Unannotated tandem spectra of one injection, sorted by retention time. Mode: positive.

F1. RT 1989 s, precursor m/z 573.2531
m/z|INTENSITY
100.0470|1.9
129.0990|2.6
139.0787|2.7
193.0774|2.3
227.0638|3.4
248.1040|1.6
269.1122|2.1
270.0882|4.1
271.1096|3.0
277.0958|1.8
290.1308|1.8
325.1217|2.1
329.2197|1.8
343.1345|35.2
344.1430|8.9
440.7302|2.9
485.1985|1.4
501.2343|13.1
517.2158|2.7
543.3095|1.9
570.3006|1.8
573.2532|100.0

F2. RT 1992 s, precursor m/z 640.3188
m/z|INTENSITY
100.0465|100.0
100.9141|21.6
101.0518|30.7
136.0616|16.5
147.0954|15.9
215.0722|22.2
287.0721|25.4
297.0960|9.0
319.0717|16.7
325.1091|28.0
339.0280|14.6
368.9187|11.5
393.1650|10.2
393.7236|20.1
460.3335|8.3
478.6801|25.1
504.1382|7.6
573.2598|12.0
574.2307|27.3
580.2258|8.9
591.8259|7.6
611.3330|9.9

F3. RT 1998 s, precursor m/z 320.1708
m/z|INTENSITY
100.0481|100.0
100.1019|7.5
101.0473|47.8
101.0760|11.6
101.1048|4.8
101.9947|9.9
102.0215|5.5
119.0795|11.6
125.0562|73.1
125.1240|4.2
128.9404|7.6
131.0870|30.7
137.1824|5.7
144.9160|21.2
178.8727|4.3
180.8933|4.9
181.0569|10.3
195.9654|5.8
247.0613|4.9
296.2408|5.5
304.3456|12.5
316.7937|4.8

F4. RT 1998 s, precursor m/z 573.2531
m/z|INTENSITY
101.0675|4.0
143.1031|2.2
186.1161|1.9
253.1107|1.4
269.1014|1.4
271.1230|3.0
272.1259|1.5
317.1010|1.4
343.1347|43.6
344.1411|14.7
459.2184|1.4
463.1671|2.3
485.2096|3.6
501.2375|12.4
502.2339|6.9
573.2525|100.0

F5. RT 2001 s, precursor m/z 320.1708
m/z|INTENSITY
100.0486|100.0
100.0943|6.1
101.9990|4.6
111.9002|19.9
112.0248|5.7
123.8836|5.7
125.0574|33.3
144.9706|13.9
145.9928|8.5
150.9114|6.4
157.0200|28.7
165.1000|4.6
179.1025|10.6
184.9833|17.6
211.9695|6.1
218.0976|4.8
220.9167|15.2
222.8485|4.7
225.7509|4.2
251.1510|6.1
276.1345|6.7
311.3761|5.4

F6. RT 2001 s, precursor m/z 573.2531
m/z|INTENSITY
113.0573|2.2
140.0674|1.9
189.0806|1.6
225.1105|1.5
255.1004|2.0
271.1131|5.6
290.1333|2.0
297.0792|1.6
302.1515|1.4
343.0762|1.4
343.1401|26.4
344.1379|8.9
363.7325|1.4
441.8013|1.7
457.1764|2.6
475.2186|1.8
485.2013|2.1
500.7543|1.3
501.2246|10.4
502.2390|5.2
527.2853|1.5
573.2518|100.0

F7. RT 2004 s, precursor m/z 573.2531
m/z|INTENSITY
103.0375|1.3
115.0746|1.4
116.0736|3.3
195.0661|1.1
269.0799|1.4
271.1146|6.2
272.1254|2.3
275.1409|1.4
325.1141|1.6
335.1678|2.2
343.1365|26.2
344.1347|6.6
357.1585|1.0
373.1942|1.4
429.1857|1.0
458.2069|1.1
485.1913|2.4
501.2348|7.7
502.2412|2.3
518.1785|1.1
530.2191|1.1
573.2550|100.0

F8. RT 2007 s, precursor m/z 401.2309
m/z|INTENSITY
103.0351|49.9
107.0159|36.6
107.0856|100.0
117.0689|61.9
121.0523|57.0
125.1323|12.3
129.0989|41.8
140.9151|20.5
147.0405|17.0
160.0796|20.0
173.0982|20.9
175.0597|27.9
193.1038|14.4
198.9991|22.4
205.0893|17.5
210.1280|76.0
214.1283|17.9
216.0695|24.6
237.9685|20.0
301.1587|37.4
342.1551|15.5
361.2521|12.4

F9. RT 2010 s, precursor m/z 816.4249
m/z|INTENSITY
100.0471|100.0
101.0615|14.2
102.0520|9.8
110.0733|15.7
115.0879|11.0
120.0806|46.3
121.0879|9.3
129.1007|58.1
136.0771|11.7
143.0716|26.8
143.1150|11.8
161.0805|11.5
169.1328|9.5
197.1246|10.4
201.1246|19.1
231.1215|12.1
243.1079|10.3
310.2196|9.4
316.1410|9.9
353.2167|9.7
357.1719|12.3
659.3702|15.6

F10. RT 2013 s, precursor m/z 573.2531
m/z|INTENSITY
253.1013|1.9
271.1108|5.5
272.1161|1.4
325.1206|0.9
343.1373|28.0
344.1409|3.0
429.2055|1.0
485.2005|1.3
486.1976|1.4
501.2291|11.8
502.2344|5.0
573.2529|100.0

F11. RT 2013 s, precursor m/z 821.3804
m/z|INTENSITY
110.0711|0.7
120.0806|1.8
129.1004|0.5
136.0738|0.5
173.1233|0.6
343.1341|1.8
344.1374|0.5
421.5024|0.6
501.2293|1.1
591.2598|2.8
749.3647|1.3
750.3568|1.3
821.3795|100.0

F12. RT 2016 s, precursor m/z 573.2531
m/z|INTENSITY
253.1056|1.1
271.1180|4.5
325.1225|1.2
343.1365|31.8
344.1403|5.7
485.2010|2.2
501.2298|14.3
502.2324|4.7
573.2533|100.0

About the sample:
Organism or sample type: Homo sapiens
Acquired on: 6530 QTOF
Time: 4 h
Project: sildenafil human invitro metabolites as time
